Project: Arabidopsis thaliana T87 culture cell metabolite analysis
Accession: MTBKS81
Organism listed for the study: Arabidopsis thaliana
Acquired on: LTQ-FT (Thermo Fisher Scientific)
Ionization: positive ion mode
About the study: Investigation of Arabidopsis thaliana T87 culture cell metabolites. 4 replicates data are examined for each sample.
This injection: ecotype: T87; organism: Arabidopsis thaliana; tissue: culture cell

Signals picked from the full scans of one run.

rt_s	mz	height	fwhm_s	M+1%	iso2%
1622	502.161	1.1e4	11	-	-
1623	519.197	1.3e4	6	-	-
1625	207.159	1.0e4	5	-	-
1626	778.296	2.3e4	3	-	-
1626	1308.614	1.8e4	6	-	-
1626	1027.285	1.4e4	14	-	-
1627	313.112	1.6e4	6	-	-
1627	926.345	1.1e4	7	-	-
1628	223.490	1.2e4	23	-	-
1628	681.256	1.2e4	5	-	-
1629	822.296	1.7e4	7	-	-
1631	1135.312	1.7e4	9	-	-
1633	901.445	2.3e4	7	-	-
1636	980.680	2.0e4	11	-	-
1636	875.440	1.2e4	8	-	-
1637	207.158	8.4e3	6	-	-
1640	793.330	3.8e4	8	34	-
1641	624.230	3.6e4	10	-	-
1642	764.313	2.4e4	7	-	-
1642	968.768	2.3e4	9	-	-
1643	457.208	3.7e4	9	42	-
1643	730.272	2.1e4	6	-	-
1643	628.240	1.9e4	9	-	-
1643	252.217	2.1e4	34	-	-
1644	1027.128	2.1e4	6	-	-
1646	249.206	2.8e4	9	-	-
1647	837.280	1.2e4	19	-	-
1647	391.284	8.0e3	7	-	-
1650	249.206	4.1e4	49	-	-
1654	980.728	2.0e4	11	-	-
1654	626.224	1.9e4	7	-	-
1654	252.217	1.4e4	13	-	-
1655	730.271	3.2e4	8	-	-
1656	735.227	1.1e4	5	-	-
1657	266.232	3.4e4	17	-	-
1657	223.491	9.4e3	14	-	-
1657	295.267	9.4e3	26	-	-
1658	387.122	2.8e4	7	-	-
1660	836.278	3.7e4	10	-	-
1662	295.268	9.7e3	6	-	-
1664	249.206	4.0e4	21	-	-
1671	271.188	4.1e4	29	-	-
1671	207.159	9.5e3	9	-	-
1673	266.232	3.5e4	21	-	-
1676	479.189	2.7e4	11	-	-
1677	1201.149	2.5e4	7	-	-
1678	1121.933	2.0e4	9	-	-
1679	640.204	3.9e4	9	53	-
1680	1052.192	2.6e4	6	-	-
1681	1201.575	3.9e4	10	-	-
1681	1052.128	2.0e4	5	-	-
1682	1202.721	3.2e4	5	-	-
1682	1121.604	3.0e4	12	-	-
1683	1054.004	3.1e4	16	-	-
1683	1052.563	2.6e4	5	-	-
1683	1204.293	2.4e4	18	-	-
1683	934.391	2.3e4	7	-	-
1683	1201.645	1.9e4	12	-	-
1684	989.769	4.6e4	13	-	-
1684	1051.500	4.5e4	6	-	-
1684	992.186	4.5e4	8	-	-
1684	1051.130	4.1e4	10	-	-
1685	1142.107	3.9e4	14	-	-
1685	1124.335	3.3e4	6	-	-
1685	1218.115	3.0e4	5	-	-
1685	1054.939	2.3e4	6	-	-
1685	1293.847	2.1e4	5	-	-
1686	1074.985	4.2e4	5	-	-
1686	992.767	3.5e4	6	-	-
1686	1052.442	3.5e4	8	-	-
1686	1121.004	3.4e4	14	-	-
1686	1052.315	2.3e4	16	-	-
1686	1219.515	2.3e4	12	-	-
1686	1218.715	2.2e4	5	-	-
1686	1402.672	1.6e4	9	-	-
1687	1051.254	4.5e4	19	-	-
1687	1121.536	3.8e4	10	-	-
1687	934.671	3.8e4	10	-	-
1687	989.711	3.6e4	6	-	-
1687	992.590	3.2e4	9	-	-
1687	1054.256	2.1e4	13	-	-
1688	1293.697	4.3e4	15	-	-
1688	249.206	4.3e4	17	-	-
1688	989.297	4.2e4	11	-	-
1688	1052.189	4.1e4	7	-	-
1688	1293.544	3.8e4	14	-	-
1688	992.124	3.5e4	5	-	-
1688	1051.566	3.1e4	7	-	-
1688	1293.773	2.8e4	6	-	-
1688	1297.012	2.6e4	7	-	-
1688	1293.237	2.4e4	7	-	-
1688	1306.837	1.9e4	5	-	-
1689	266.232	4.0e4	21	-	-
1689	1218.246	3.6e4	16	-	-
1689	1218.650	3.5e4	19	-	-
1689	1123.940	3.0e4	27	-	-
1689	936.727	2.6e4	8	-	-
1689	993.007	2.5e4	10	-	-
1689	1142.922	2.5e4	7	-	-
1689	1123.070	2.4e4	11	-	-
1689	1405.671	2.2e4	8	-	-
1689	1306.766	2.2e4	5	-	-
1689	1202.790	2.2e4	7	-	-
1689	1305.696	4.1e4	6	97	-
1689	1053.756	4.1e4	11	-	-
1689	1204.364	3.3e4	13	-	-
1689	1141.981	2.9e4	10	-	-
1689	1054.317	2.7e4	10	-	-
1689	1015.540	2.4e4	7	-	-
1690	1296.854	4.2e4	7	-	-
1690	1293.622	4.1e4	17	-	-
1690	1218.314	3.8e4	8	-	-
1690	1052.504	3.6e4	6	-	-
1690	1293.466	3.3e4	23	-	-
1690	990.827	2.9e4	11	-	-
1690	1401.510	1.7e4	9	-	-
1690	993.420	1.7e4	8	-	-
1691	1305.126	4.1e4	10	-	-
1691	991.829	3.9e4	13	-	-
1691	1121.337	3.7e4	23	-	-
1691	1124.404	3.5e4	7	-	-
1691	1121.068	3.5e4	22	-	-
1691	936.784	3.1e4	13	-	-
1691	1218.780	2.7e4	18	-	-
1691	1305.768	2.7e4	10	-	-
1691	1405.827	2.3e4	7	-	-
1691	1126.210	1.8e4	8	-	-
1691	1218.986	1.6e4	6	-	-
1692	937.174	3.0e4	11	-	-
1692	1015.430	2.8e4	5	-	-
1693	1053.629	4.3e4	16	-	-
1693	1075.043	3.1e4	10	-	-
1694	989.591	4.5e4	5	-	-
1694	1015.485	4.2e4	14	-	-
1694	1054.069	3.6e4	16	-	-
1694	1075.279	3.6e4	5	-	-
1694	991.242	3.3e4	5	-	-
1694	1142.295	3.0e4	16	-	-
1694	1015.598	2.0e4	6	-	-
1694	1056.761	2.0e4	10	-	-
1694	962.248	1.8e4	9	-	-
1695	1201.361	4.4e4	6	-	-
1695	992.062	4.4e4	6	-	-
1695	1305.481	3.5e4	13	-	-
1695	991.947	3.4e4	7	-	-
1695	1204.151	3.0e4	9	-	-
1695	1218.849	3.0e4	8	-	-
1695	1219.914	1.8e4	7	-	-
1696	1218.581	3.1e4	11	-	-
1696	1124.338	2.6e4	8	-	-
1696	1123.000	1.8e4	4	-	-
1697	1293.537	3.5e4	6	-	-
1698	1142.172	3.2e4	5	-	-
1698	1218.117	2.6e4	7	-	-
1698	1053.128	1.6e4	10	-	-
1699	1142.483	4.1e4	7	-	-
1699	1051.004	4.1e4	6	62	-
1699	1124.473	3.0e4	9	-	-
1699	1121.870	2.2e4	6	-	-
1699	1304.983	1.6e4	6	-	-
1699	1293.393	1.3e4	6	-	-
1700	991.888	3.3e4	20	-	-
1700	1218.718	1.7e4	8	-	-
1702	1201.290	2.7e4	16	-	-
1702	1060.039	1.6e4	4	-	-
1703	1201.218	3.3e4	5	-	-
1704	1051.129	4.6e4	11	-	-
1704	266.232	3.9e4	13	-	-
1704	1305.263	2.9e4	7	-	-
1704	937.007	2.6e4	6	-	-
1704	400.160	1.5e4	9	-	-
1705	1051.315	3.0e4	17	-	-
1706	1218.514	2.5e4	9	-	-
1706	1125.407	2.2e4	12	-	-
1706	991.357	1.7e4	8	-	-
1706	1075.221	1.7e4	6	-	-
1707	1121.068	4.5e4	13	-	-
1707	249.206	3.2e4	23	-	-
1707	252.217	1.6e4	14	-	-
1707	295.267	1.1e4	8	-	-
1708	989.355	4.4e4	16	-	-
1709	271.188	3.0e4	10	-	-
1709	992.122	3.0e4	10	-	-
1709	1201.004	2.9e4	7	-	-
1709	990.062	2.1e4	6	-	-
1709	1055.007	2.0e4	9	-	-
1709	1124.538	1.8e4	6	-	-
1709	1054.257	1.6e4	6	-	-
1711	991.829	2.3e4	9	-	-
1711	1201.147	2.2e4	16	-	-
1711	1052.501	1.7e4	6	-	-
1711	1205.862	1.7e4	10	-	-
1712	1053.882	3.1e4	7	-	-
1712	989.648	2.6e4	7	-	-
1712	1122.335	2.1e4	6	-	-
1714	1124.207	3.5e4	17	-	-
1714	1051.065	2.6e4	14	-	-
1714	1121.738	2.0e4	5	-	-
1714	223.488	9.5e3	9	-	-
1715	953.410	4.2e4	5	-	-
